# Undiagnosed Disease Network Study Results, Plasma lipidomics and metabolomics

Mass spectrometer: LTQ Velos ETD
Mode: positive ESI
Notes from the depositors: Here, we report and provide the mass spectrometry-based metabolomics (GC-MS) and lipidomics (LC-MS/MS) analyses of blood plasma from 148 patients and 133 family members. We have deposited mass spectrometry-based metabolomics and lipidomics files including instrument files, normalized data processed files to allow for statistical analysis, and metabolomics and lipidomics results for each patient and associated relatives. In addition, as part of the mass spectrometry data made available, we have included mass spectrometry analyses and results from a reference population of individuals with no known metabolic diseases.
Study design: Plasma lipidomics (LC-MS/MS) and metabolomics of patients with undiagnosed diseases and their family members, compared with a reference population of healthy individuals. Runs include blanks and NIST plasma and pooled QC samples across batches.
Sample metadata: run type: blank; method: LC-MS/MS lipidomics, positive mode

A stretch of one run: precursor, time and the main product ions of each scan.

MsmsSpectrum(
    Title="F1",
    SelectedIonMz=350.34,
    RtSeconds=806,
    data=[(86.053, 14), (123.042, 3), (143.050, 5), (143.977, 3), (154.101, 3), (159.115, 3), (171.133, 88), (172.166, 2), (182.140, 3), (189.164, 3), (218.121, 100), (265.877, 4), (290.319, 2), (308.339, 5), (332.197, 10), (333.313, 4)]
)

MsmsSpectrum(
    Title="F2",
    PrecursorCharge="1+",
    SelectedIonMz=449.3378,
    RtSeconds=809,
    data=[(123.009, 6), (165.004, 7), (166.153, 4), (219.001, 4), (237.277, 4), (239.183, 4), (245.082, 8), (251.035, 4), (261.136, 4), (267.219, 4), (293.065, 5), (301.073, 4), (307.048, 10), (309.125, 5), (328.941, 5), (329.915, 6), (361.282, 6), (363.880, 22), (365.053, 6), (369.042, 16), (373.440, 7), (375.392, 7), (386.820, 5), (389.181, 39), (390.090, 8), (391.116, 10), (392.045, 4), (403.176, 6), (407.211, 13), (408.140, 4), (413.279, 8), (414.165, 9), (431.280, 100), (432.205, 13), (438.323, 14), (440.372, 21)]
)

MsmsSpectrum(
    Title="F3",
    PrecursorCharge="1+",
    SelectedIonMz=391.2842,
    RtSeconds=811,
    data=[(71.096, 14), (113.005, 29), (114.044, 15), (148.926, 100), (149.951, 48), (166.951, 22), (167.993, 14), (262.209, 10), (279.087, 50), (280.123, 91), (328.760, 5), (351.176, 5), (369.131, 4), (373.669, 2), (374.348, 3), (375.239, 4)]
)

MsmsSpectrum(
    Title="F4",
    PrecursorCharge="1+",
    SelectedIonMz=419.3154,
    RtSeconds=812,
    data=[(85.089, 32), (127.039, 100), (148.983, 20), (166.931, 5), (275.174, 100), (293.206, 63), (334.086, 3), (363.325, 3), (401.450, 7)]
)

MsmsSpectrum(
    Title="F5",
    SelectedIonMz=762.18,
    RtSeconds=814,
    data=[(133.087, 7), (147.064, 7), (149.045, 18), (150.048, 6), (150.181, 6), (184.074, 100), (185.077, 12), (218.864, 5), (221.083, 10), (299.062, 7), (303.184, 5), (328.835, 7), (343.136, 8), (371.162, 8), (374.395, 6), (400.983, 8), (443.956, 6), (460.952, 8), (533.061, 6), (534.971, 29), (556.698, 5), (609.321, 6), (677.008, 11), (677.301, 6), (716.189, 6), (728.702, 6)]
)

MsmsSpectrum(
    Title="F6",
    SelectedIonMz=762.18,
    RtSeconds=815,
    data=[(622.978, 5), (677.180, 8), (699.020, 2), (710.175, 3), (711.049, 54), (726.028, 12), (727.048, 100), (743.502, 4), (744.599, 4), (745.448, 3)]
)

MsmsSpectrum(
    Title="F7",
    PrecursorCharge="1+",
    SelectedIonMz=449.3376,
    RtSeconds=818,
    data=[(205.132, 7), (209.127, 7), (216.225, 8), (223.118, 7), (227.151, 6), (239.144, 11), (290.937, 7), (294.695, 15), (313.880, 5), (328.905, 9), (335.183, 12), (351.158, 10), (363.427, 12), (364.073, 24), (365.097, 18), (369.216, 16), (372.069, 8), (383.171, 6), (387.036, 10), (389.286, 41), (390.267, 5), (391.249, 36), (395.398, 8), (405.734, 5), (407.189, 22), (413.274, 39), (414.232, 9), (419.235, 6), (421.438, 9), (426.201, 7), (431.270, 100), (432.301, 41), (433.131, 10), (438.306, 15), (440.133, 16), (440.789, 14)]
)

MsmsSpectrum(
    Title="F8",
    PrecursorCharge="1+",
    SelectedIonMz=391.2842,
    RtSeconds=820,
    data=[(113.061, 30), (114.090, 15), (148.973, 100), (149.954, 51), (166.955, 25), (168.021, 11), (261.136, 8), (262.203, 11), (278.153, 4), (279.184, 52), (280.172, 79), (328.924, 4), (351.109, 4), (369.132, 2), (374.429, 5)]
)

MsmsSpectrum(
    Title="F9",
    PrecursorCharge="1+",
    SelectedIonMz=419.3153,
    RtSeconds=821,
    data=[(71.100, 7), (85.065, 30), (126.994, 79), (148.948, 23), (166.964, 3), (273.322, 2), (275.018, 100), (293.094, 48), (401.262, 4)]
)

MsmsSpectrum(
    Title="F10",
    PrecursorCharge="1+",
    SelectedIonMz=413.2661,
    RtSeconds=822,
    data=[(170.920, 5), (189.044, 4), (268.960, 2), (301.185, 100), (302.211, 5), (313.266, 3), (353.361, 4), (377.305, 3), (395.370, 7), (396.343, 3)]
)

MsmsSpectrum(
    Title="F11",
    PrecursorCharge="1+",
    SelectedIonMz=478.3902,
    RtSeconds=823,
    data=[(168.004, 9), (213.219, 3), (235.284, 5), (279.218, 6), (292.215, 4), (297.075, 11), (307.271, 8), (335.116, 3), (343.169, 9), (347.364, 4), (349.277, 5), (357.168, 10), (358.182, 12), (359.125, 7), (361.406, 3), (391.196, 20), (393.078, 25), (394.043, 8), (396.751, 5), (399.191, 5), (403.475, 3), (404.243, 8), (405.277, 4), (416.299, 3), (418.087, 17), (419.220, 28), (420.253, 8), (421.055, 7), (425.461, 6), (433.875, 4), (436.789, 12), (442.071, 5), (443.106, 14), (456.512, 4), (460.269, 100), (461.370, 70)]
)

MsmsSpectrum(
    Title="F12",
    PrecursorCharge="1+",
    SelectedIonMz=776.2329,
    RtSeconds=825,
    data=[(147.066, 3), (149.045, 12), (167.055, 2), (207.032, 4), (221.085, 3), (223.064, 21), (225.043, 9), (266.999, 13), (281.051, 32), (285.010, 28), (297.081, 3), (299.062, 24), (326.967, 2), (341.018, 33), (344.974, 2), (355.070, 100), (359.029, 26), (371.101, 6), (415.038, 6), (429.089, 10)]
)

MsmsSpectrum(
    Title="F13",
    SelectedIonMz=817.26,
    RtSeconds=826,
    data=[(177.092, 5), (221.190, 5), (309.251, 8), (341.351, 9), (370.234, 5), (371.231, 5), (385.190, 19), (415.275, 13), (430.507, 11), (433.112, 5), (442.051, 5), (456.404, 4), (459.255, 10), (464.243, 4), (503.342, 9), (514.446, 4), (547.285, 8), (561.406, 4), (565.245, 3), (587.587, 6), (595.057, 6), (596.107, 5), (633.040, 4), (703.006, 13), (712.474, 4), (731.120, 13), (732.022, 10), (754.088, 6), (754.822, 3), (755.775, 4), (756.954, 8), (757.846, 7), (781.298, 9), (788.965, 5), (799.537, 100), (800.674, 26)]
)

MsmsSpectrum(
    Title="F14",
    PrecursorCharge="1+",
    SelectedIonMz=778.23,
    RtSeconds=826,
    data=[(103.906, 5), (147.066, 7), (149.045, 31), (163.989, 5), (167.056, 6), (221.084, 9), (223.064, 39), (224.063, 9), (225.046, 18), (229.988, 5), (241.050, 5), (267.000, 17), (269.001, 7), (281.052, 54), (282.052, 20), (283.048, 14), (285.010, 38), (286.009, 19), (287.007, 16), (299.063, 38), (300.062, 9), (301.060, 21), (341.019, 35), (342.019, 10), (343.015, 24), (355.071, 100), (356.071, 62), (357.068, 91), (359.030, 28), (360.029, 15), (361.027, 26), (416.054, 6), (417.034, 7), (563.169, 6), (605.557, 5), (700.478, 6)]
)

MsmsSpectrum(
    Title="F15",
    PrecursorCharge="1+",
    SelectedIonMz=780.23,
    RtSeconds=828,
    data=[(281.116, 5), (282.174, 5), (283.135, 11), (284.127, 4), (297.142, 3), (299.040, 7), (300.064, 4), (355.167, 4), (356.171, 7), (357.180, 16), (358.103, 4), (359.212, 7), (371.136, 7), (372.150, 7), (373.167, 14), (374.230, 7), (375.178, 6), (429.282, 5), (430.214, 9), (431.123, 16), (432.135, 7), (433.103, 12), (446.212, 5), (447.193, 15), (448.151, 9), (449.128, 12), (504.133, 7), (505.084, 29), (506.144, 19), (507.124, 27), (521.222, 8), (523.237, 6), (729.233, 4), (742.729, 3), (743.642, 8), (745.039, 100)]
)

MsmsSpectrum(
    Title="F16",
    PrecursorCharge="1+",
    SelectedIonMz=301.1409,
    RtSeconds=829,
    data=[(133.000, 3), (154.870, 2), (168.004, 3), (171.045, 3), (198.031, 2), (213.083, 3), (240.188, 100), (240.942, 6), (245.019, 5), (283.218, 11), (287.156, 3)]
)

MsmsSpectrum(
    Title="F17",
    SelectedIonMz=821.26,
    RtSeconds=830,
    data=[(211.164, 33), (319.016, 14), (430.462, 27), (449.318, 61), (466.999, 47), (476.456, 10), (541.119, 14), (563.286, 50), (570.575, 12), (581.079, 25), (647.409, 39), (656.470, 46), (673.337, 26), (685.253, 27), (690.263, 31), (705.280, 15), (723.167, 51), (733.008, 19), (736.313, 48), (739.318, 35), (756.690, 12), (760.344, 74), (763.200, 100), (774.596, 61), (776.669, 27), (784.950, 36), (786.248, 20), (791.433, 7), (798.180, 27), (803.544, 72), (804.446, 23)]
)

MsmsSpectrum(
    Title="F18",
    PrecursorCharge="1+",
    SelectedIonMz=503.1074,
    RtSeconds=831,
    data=[(133.086, 3), (147.066, 27), (149.045, 100), (167.056, 11), (221.085, 25), (239.095, 9), (264.269, 5), (281.052, 95), (299.062, 68), (326.967, 26), (341.018, 21), (344.977, 38), (359.028, 16), (415.037, 55)]
)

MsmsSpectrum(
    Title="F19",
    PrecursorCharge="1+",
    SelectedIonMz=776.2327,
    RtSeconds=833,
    data=[(147.066, 2), (149.045, 14), (207.033, 4), (223.064, 22), (225.043, 7), (266.998, 10), (281.051, 34), (285.010, 31), (297.082, 2), (299.062, 24), (341.018, 30), (355.070, 100), (359.029, 28), (371.101, 7), (415.036, 5), (429.088, 13)]
)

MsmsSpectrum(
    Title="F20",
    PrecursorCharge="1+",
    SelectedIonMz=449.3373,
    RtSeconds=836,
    data=[(123.021, 9), (141.013, 6), (235.012, 6), (236.942, 6), (239.083, 19), (285.046, 16), (289.206, 6), (328.906, 9), (335.149, 6), (361.207, 11), (363.785, 14), (365.054, 12), (367.918, 7), (369.104, 10), (375.349, 12), (385.848, 17), (386.915, 8), (389.068, 25), (391.165, 12), (396.320, 8), (403.231, 10), (405.075, 8), (406.207, 6), (407.390, 11), (413.371, 23), (414.230, 8), (421.380, 14), (422.713, 8), (426.828, 8), (430.746, 13), (431.403, 100), (432.277, 12), (433.122, 46), (440.211, 56), (440.841, 13), (449.343, 44)]
)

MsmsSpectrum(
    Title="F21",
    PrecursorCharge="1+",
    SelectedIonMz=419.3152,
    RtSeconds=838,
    data=[(85.099, 20), (127.043, 67), (148.987, 33), (273.256, 3), (275.163, 100), (293.139, 37), (358.999, 2), (401.225, 3)]
)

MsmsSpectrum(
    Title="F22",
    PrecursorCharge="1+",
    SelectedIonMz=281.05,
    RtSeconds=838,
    data=[(95.106, 2), (97.122, 4), (109.073, 3), (123.118, 5), (124.049, 3), (126.091, 3), (133.093, 2), (137.054, 7), (140.019, 3), (149.047, 14), (150.027, 19), (151.016, 20), (155.001, 2), (157.044, 3), (169.162, 4), (181.123, 5), (183.109, 3), (185.194, 2), (197.028, 4), (198.196, 3), (202.128, 5), (203.182, 3), (204.976, 32), (205.989, 51), (207.020, 100), (217.957, 6), (221.078, 14), (222.940, 5), (235.129, 15), (239.033, 4), (245.195, 8), (254.214, 3), (263.163, 38), (264.194, 7)]
)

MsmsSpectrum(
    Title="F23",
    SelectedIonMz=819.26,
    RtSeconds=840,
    data=[(197.107, 68), (388.216, 41), (401.302, 88), (408.228, 20), (427.317, 9), (430.209, 50), (442.458, 22), (463.287, 31), (485.225, 37), (507.497, 11), (561.547, 10), (603.917, 16), (629.204, 28), (645.389, 7), (670.445, 13), (683.251, 11), (686.498, 35), (717.597, 35), (721.041, 50), (734.206, 32), (734.949, 15), (736.276, 13), (746.346, 32), (758.690, 98), (759.376, 41), (760.454, 12), (761.204, 12), (766.828, 71), (777.005, 30), (783.670, 20), (788.035, 46), (801.029, 45), (801.683, 100), (802.701, 81)]
)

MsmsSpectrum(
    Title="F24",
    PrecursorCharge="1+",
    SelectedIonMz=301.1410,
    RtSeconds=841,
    data=[(171.093, 2), (213.030, 2), (240.200, 100), (245.056, 3), (255.213, 3), (283.353, 3), (284.239, 7)]
)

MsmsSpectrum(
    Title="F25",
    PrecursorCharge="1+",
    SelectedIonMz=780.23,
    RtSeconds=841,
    data=[(225.216, 4), (280.971, 10), (282.928, 8), (299.831, 5), (355.162, 7), (357.135, 7), (372.125, 10), (373.093, 19), (374.152, 7), (375.114, 6), (429.107, 7), (430.083, 7), (431.123, 13), (431.992, 13), (433.055, 13), (446.157, 11), (447.056, 26), (448.032, 8), (449.092, 8), (503.163, 5), (505.110, 26), (506.154, 11), (507.103, 20), (521.147, 6), (523.198, 5), (597.623, 4), (683.023, 7), (695.163, 12), (721.399, 13), (722.316, 4), (735.784, 7), (743.129, 5), (745.003, 100), (761.443, 5), (762.607, 12), (763.449, 15)]
)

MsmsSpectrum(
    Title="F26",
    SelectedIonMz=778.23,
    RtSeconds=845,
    data=[(281.023, 23), (282.064, 13), (296.997, 7), (299.061, 12), (301.018, 11), (341.012, 5), (342.098, 9), (355.051, 18), (356.098, 5), (357.013, 13), (371.088, 29), (372.221, 11), (373.106, 26), (429.061, 20), (430.038, 10), (431.094, 27), (445.063, 23), (446.074, 7), (447.123, 27), (503.123, 28), (504.192, 26), (505.116, 42), (519.173, 6), (520.401, 8), (521.169, 18), (657.436, 4), (692.893, 21), (712.412, 8), (717.568, 9), (727.078, 8), (731.612, 5), (741.283, 11), (742.452, 23), (743.128, 100), (760.607, 8), (761.502, 7)]
)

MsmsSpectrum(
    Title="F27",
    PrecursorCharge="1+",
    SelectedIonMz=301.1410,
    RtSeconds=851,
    data=[(240.217, 100), (240.945, 7), (245.149, 5), (280.291, 4), (283.148, 6), (284.193, 2)]
)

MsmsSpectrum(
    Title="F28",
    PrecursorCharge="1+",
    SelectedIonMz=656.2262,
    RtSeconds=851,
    data=[(98.060, 5), (121.901, 4), (135.006, 4), (141.123, 4), (178.791, 5), (221.084, 7), (223.063, 8), (226.228, 4), (281.050, 19), (285.010, 20), (291.337, 5), (299.062, 18), (322.815, 10), (328.832, 7), (341.016, 14), (355.071, 100), (359.027, 9), (449.853, 4), (530.000, 5), (614.409, 9)]
)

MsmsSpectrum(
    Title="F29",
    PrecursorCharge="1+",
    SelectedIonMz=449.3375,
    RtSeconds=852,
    data=[(195.122, 5), (221.187, 4), (239.173, 3), (255.222, 4), (277.276, 3), (293.045, 4), (307.043, 4), (329.120, 4), (337.316, 4), (343.249, 4), (347.387, 5), (349.082, 5), (359.298, 4), (361.293, 8), (363.933, 26), (365.083, 3), (367.259, 4), (369.155, 13), (377.248, 3), (387.118, 8), (389.241, 22), (390.306, 9), (391.275, 9), (403.306, 8), (406.867, 4), (413.207, 10), (414.107, 7), (417.406, 4), (422.217, 4), (423.302, 5), (431.241, 100), (432.223, 23), (433.066, 21), (438.344, 5), (440.014, 18), (441.046, 19)]
)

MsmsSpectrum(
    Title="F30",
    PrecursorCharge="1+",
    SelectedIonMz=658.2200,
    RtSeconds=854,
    data=[(227.156, 2), (353.231, 3), (355.057, 28), (356.114, 10), (357.088, 46), (358.005, 2), (371.091, 10), (372.119, 11), (373.035, 11), (380.169, 2), (431.086, 3), (445.023, 5), (446.196, 6), (447.125, 14), (459.241, 10), (573.208, 4), (579.122, 9), (593.433, 5), (595.015, 100), (597.713, 5), (614.621, 3), (622.518, 2), (639.555, 4), (640.631, 14), (641.470, 31)]
)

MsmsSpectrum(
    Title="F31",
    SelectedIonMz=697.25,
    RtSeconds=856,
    data=[(283.321, 7), (311.375, 8), (327.319, 6), (353.278, 6), (363.185, 7), (371.188, 19), (385.181, 6), (459.345, 7), (527.100, 6), (539.412, 7), (561.019, 15), (592.112, 10), (598.060, 7), (599.301, 11), (603.191, 7), (604.239, 8), (611.618, 20), (612.284, 30), (613.202, 10), (623.460, 10), (634.005, 10), (635.176, 12), (636.785, 14), (637.561, 20), (638.620, 22), (639.358, 32), (641.380, 25), (653.779, 9), (655.020, 6), (661.377, 12), (667.346, 9), (671.523, 7), (674.457, 6), (678.534, 24), (679.524, 100), (680.396, 58)]
)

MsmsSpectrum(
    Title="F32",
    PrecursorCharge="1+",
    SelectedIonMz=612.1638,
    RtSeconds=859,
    data=[(133.087, 7), (139.134, 4), (149.045, 42), (159.114, 4), (213.906, 6), (221.083, 11), (223.064, 73), (225.043, 17), (281.052, 65), (285.012, 13), (297.083, 7), (299.062, 49), (300.835, 21), (318.844, 12), (340.154, 5), (355.071, 100), (356.071, 6), (357.070, 10), (357.148, 27), (400.986, 12), (475.003, 11), (480.303, 6), (510.755, 5)]
)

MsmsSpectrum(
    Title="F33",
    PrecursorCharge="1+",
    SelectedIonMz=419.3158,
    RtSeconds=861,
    data=[(71.094, 6), (85.090, 16), (127.008, 48), (148.965, 48), (275.077, 100), (293.125, 25), (401.318, 5)]
)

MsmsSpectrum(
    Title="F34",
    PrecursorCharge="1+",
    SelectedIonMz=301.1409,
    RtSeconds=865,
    data=[(227.025, 3), (240.163, 100), (241.052, 5), (245.111, 6), (283.228, 8), (284.179, 2)]
)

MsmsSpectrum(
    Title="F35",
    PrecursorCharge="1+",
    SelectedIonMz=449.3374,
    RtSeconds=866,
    data=[(129.004, 4), (179.110, 5), (223.038, 5), (239.023, 9), (267.195, 4), (268.087, 4), (278.986, 8), (284.813, 7), (315.279, 4), (321.215, 4), (332.207, 5), (334.099, 7), (335.216, 5), (343.114, 6), (343.922, 5), (351.983, 6), (355.251, 4), (361.238, 4), (363.681, 7), (364.991, 6), (369.258, 8), (381.265, 5), (386.909, 5), (388.988, 24), (390.003, 6), (391.089, 18), (392.029, 6), (403.276, 6), (404.250, 6), (413.336, 18), (419.148, 5), (431.252, 100), (432.113, 13), (433.040, 15), (434.145, 7), (440.157, 22)]
)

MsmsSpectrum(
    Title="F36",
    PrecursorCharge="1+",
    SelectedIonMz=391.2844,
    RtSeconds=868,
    data=[(71.087, 14), (113.042, 26), (114.079, 15), (148.949, 100), (150.004, 51), (167.006, 22), (168.007, 9), (261.234, 6), (262.237, 6), (279.217, 34), (280.174, 75), (328.985, 3), (351.160, 4), (374.326, 3), (375.283, 3)]
)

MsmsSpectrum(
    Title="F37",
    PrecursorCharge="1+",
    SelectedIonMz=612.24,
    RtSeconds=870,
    data=[(281.147, 4), (283.130, 2), (300.985, 2), (355.208, 5), (356.187, 4), (357.163, 9), (371.152, 2), (372.236, 2), (373.113, 6), (441.958, 2), (474.917, 5), (490.953, 2), (505.200, 8), (520.054, 14), (521.120, 100), (522.215, 2), (527.090, 9), (549.022, 4), (551.905, 3), (553.544, 3), (562.978, 11), (593.510, 3), (594.929, 35), (595.680, 8)]
)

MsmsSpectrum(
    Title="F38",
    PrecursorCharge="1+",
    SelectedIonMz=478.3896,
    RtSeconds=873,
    data=[(122.024, 5), (168.134, 7), (251.173, 4), (255.788, 4), (293.212, 4), (307.025, 4), (309.208, 4), (317.118, 5), (322.126, 4), (332.347, 7), (333.113, 5), (342.021, 6), (347.277, 6), (357.007, 10), (358.184, 9), (362.216, 4), (379.331, 5), (390.382, 4), (391.232, 10), (393.039, 18), (394.021, 8), (397.159, 4), (402.246, 5), (404.226, 7), (416.266, 4), (417.433, 5), (418.261, 20), (419.191, 24), (420.207, 19), (432.410, 4), (433.306, 7), (436.969, 9), (442.145, 9), (460.258, 100), (461.195, 72), (469.652, 19)]
)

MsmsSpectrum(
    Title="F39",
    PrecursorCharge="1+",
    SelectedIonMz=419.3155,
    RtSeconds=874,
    data=[(85.111, 18), (127.015, 49), (148.906, 67), (275.085, 100), (293.111, 28), (345.107, 2), (358.979, 3), (361.156, 2), (363.153, 3), (401.272, 7)]
)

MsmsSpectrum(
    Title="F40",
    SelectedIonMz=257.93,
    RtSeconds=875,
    data=[(83.879, 2), (89.047, 3), (111.065, 7), (117.100, 4), (122.079, 4), (139.121, 8), (140.960, 4), (143.106, 12), (144.157, 16), (160.186, 16), (161.128, 24), (163.117, 14), (163.882, 16), (167.106, 5), (169.184, 6), (171.988, 2), (183.056, 3), (197.195, 11), (198.207, 16), (200.824, 3), (211.116, 18), (213.085, 11), (214.108, 15), (215.103, 34), (216.128, 25), (217.268, 25), (221.221, 7), (222.146, 14), (223.112, 24), (225.234, 2), (228.087, 2), (230.011, 8), (241.093, 100)]
)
